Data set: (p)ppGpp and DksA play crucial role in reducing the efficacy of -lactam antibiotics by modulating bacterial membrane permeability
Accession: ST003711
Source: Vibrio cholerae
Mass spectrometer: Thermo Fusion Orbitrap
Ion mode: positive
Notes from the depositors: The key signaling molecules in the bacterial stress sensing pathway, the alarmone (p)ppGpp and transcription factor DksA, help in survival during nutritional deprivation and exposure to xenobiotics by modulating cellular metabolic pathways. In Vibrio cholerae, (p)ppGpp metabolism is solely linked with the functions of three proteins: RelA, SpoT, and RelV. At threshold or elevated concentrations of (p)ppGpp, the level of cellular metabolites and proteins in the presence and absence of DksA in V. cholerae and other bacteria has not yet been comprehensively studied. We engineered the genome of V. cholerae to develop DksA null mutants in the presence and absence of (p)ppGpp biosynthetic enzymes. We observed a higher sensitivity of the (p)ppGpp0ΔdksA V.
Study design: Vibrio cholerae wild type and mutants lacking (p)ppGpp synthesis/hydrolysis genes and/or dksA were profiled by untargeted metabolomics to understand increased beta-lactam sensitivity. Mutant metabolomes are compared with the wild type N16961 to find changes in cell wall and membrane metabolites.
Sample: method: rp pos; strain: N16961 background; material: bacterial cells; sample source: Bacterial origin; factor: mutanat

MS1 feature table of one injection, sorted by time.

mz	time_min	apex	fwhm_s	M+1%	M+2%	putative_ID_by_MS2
233.1512	8.94	1.4e5	11	-	-
207.0992	8.94	1.1e5	5	-	-	C10H16NaO3+
185.1173	8.94	5.4e4	9	-	-
205.1435	8.94	4.8e4	5	-	-
136.0734	8.97	5.8e4	282	-	-
431.1889	8.97	5.7e4	5	-	-
239.1983	9.00	8.0e5	291	14	1
239.1617	9.03	1.3e5	231	-	-
275.0890	9.03	6.6e4	5	-	-
167.1067	9.03	5.5e4	14	-	-
335.2541	9.03	4.9e4	9	-	-
297.2400	9.06	3.6e5	172	-	-	C16H34NaO3+
119.0190	9.06	6.8e4	330	-	-
283.2244	9.09	1.8e5	195	17	-	C15H32NaO3+
101.0033	9.09	7.1e4	80	-	-
193.1587	9.12	2.3e5	7	16	-
233.1512	9.12	1.6e5	7	16	-	C13H22NaO2+
301.1410	9.12	5.2e4	92	-	-
245.0785	9.15	8.2e5	7	14	-
223.0965	9.15	2.6e5	7	-	-
177.0547	9.15	2.5e5	7	-	-
149.0234	9.15	8.8e4	9	-	-
97.1013	9.15	6.2e4	20	-	-
244.1908	9.18	1.9e5	5	-	-	C13H26NO3+
213.1461	9.18	1.5e5	7	-	-
226.1802	9.18	8.1e4	5	-	-
268.1544	9.21	6.0e5	7	-	-
273.1098	9.21	4.7e5	7	15	-
274.2013	9.21	1.4e5	5	-	-	C14H28NO4+
266.1727	9.21	1.4e5	7	-	-
191.1067	9.21	1.1e5	12	12	-	C12H15O2+
283.1541	9.21	7.6e4	9	-	-
213.0887	9.21	6.3e4	12	-	-
228.1960	9.24	1.2e6	7	15	-	C13H26NO2+
282.2041	9.24	7.1e5	5	15	-
162.0762	9.24	4.2e5	291	-	-	C6H12NO4+
250.1778	9.24	2.3e5	5	-	-
301.1047	9.24	1.3e5	7	-	-
298.2433	9.24	6.3e4	186	-	-
197.1536	9.24	5.3e4	21	-	-
219.1356	9.24	5.2e4	14	-	-
255.1592	9.27	8.0e5	7	17	-	C14H23O4+
277.1411	9.27	7.5e5	7	-	-	C14H22NaO4+
272.1857	9.27	3.8e5	7	-	-	C14H26NO4+
180.1359	9.27	2.4e5	7	-	-
242.1751	9.27	6.9e4	7	-	-
158.1541	9.30	9.9e5	7	10	-	C9H20NO+
247.1305	9.30	2.0e5	9	-	-
193.1200	9.30	1.3e5	7	-	-
171.1380	9.30	1.1e5	9	-	-
195.1380	9.30	1.1e5	9	-	-
261.1460	9.30	5.0e4	9	-	-
253.0836	9.30	4.8e4	9	-	-
409.1624	9.33	1.5e6	7	24	-
404.2070	9.33	1.4e6	7	25	-	C22H30NO6+
387.1804	9.33	7.8e5	7	23	-	C22H27O6+
548.2491	9.33	1.7e5	7	-	-	C28H38NO10+
432.2382	9.33	1.5e5	7	-	-	C24H34NO6+
474.2487	9.33	7.9e4	7	-	-
482.3242	9.33	6.8e4	19	29	-
223.1330	9.33	5.4e4	7	-	-
135.0805	9.33	4.9e4	9	-	-
217.1199	9.33	4.7e4	7	-	-
316.1755	9.36	7.4e4	7	-	-
225.1486	9.36	4.6e4	28	-	-
235.1693	9.39	1.5e5	7	17	-	C15H23O2+
179.1067	9.39	7.7e4	5	-	-
221.1537	9.39	7.4e4	32	-	-	C14H21O2+
223.1693	9.39	7.3e4	14	-	-
289.1410	9.39	5.6e4	5	-	-
267.1593	9.39	5.1e4	11	-	-
376.2597	9.44	5.7e7	7	22	2	C21H34N3O3+
398.2416	9.44	1.7e7	9	23	2
393.2863	9.44	1.5e7	9	22	3
773.4939	9.44	1.0e7	7	48	-
768.5383	9.44	5.0e6	7	47	-
476.1843	9.44	5.7e5	7	-	-
421.3173	9.44	5.4e5	9	25	-
449.3487	9.44	5.1e5	7	27	-
537.3283	9.44	4.4e5	9	34	-
460.2119	9.44	4.1e5	7	25	-
444.2344	9.44	3.3e5	7	-	-
414.2155	9.44	2.1e5	7	-	-
455.3017	9.44	1.9e5	7	-	-
207.6069	9.44	1.1e5	7	-	-
374.3276	9.44	8.2e4	5	-	-
672.4924	9.44	7.1e4	9	-	-
483.2192	9.44	6.9e4	5	-	-
465.3073	9.44	6.5e4	9	-	-
509.3335	9.44	5.7e4	9	-	-
762.4977	9.44	5.2e4	7	-	-
230.2479	9.47	1.6e5	7	-	-
463.3280	9.47	1.3e5	9	-	-
225.1962	9.47	5.8e4	9	-	-
241.1411	9.50	8.9e5	7	-	-	C11H22NaO4+
251.1279	9.50	3.5e5	5	-	-	C14H19O4+
219.1591	9.50	3.1e5	7	-	-	C11H23O4+
173.1536	9.50	6.1e4	5	-	-
235.1330	9.50	5.4e4	11	-	-
311.1853	9.53	4.0e5	5	-	-
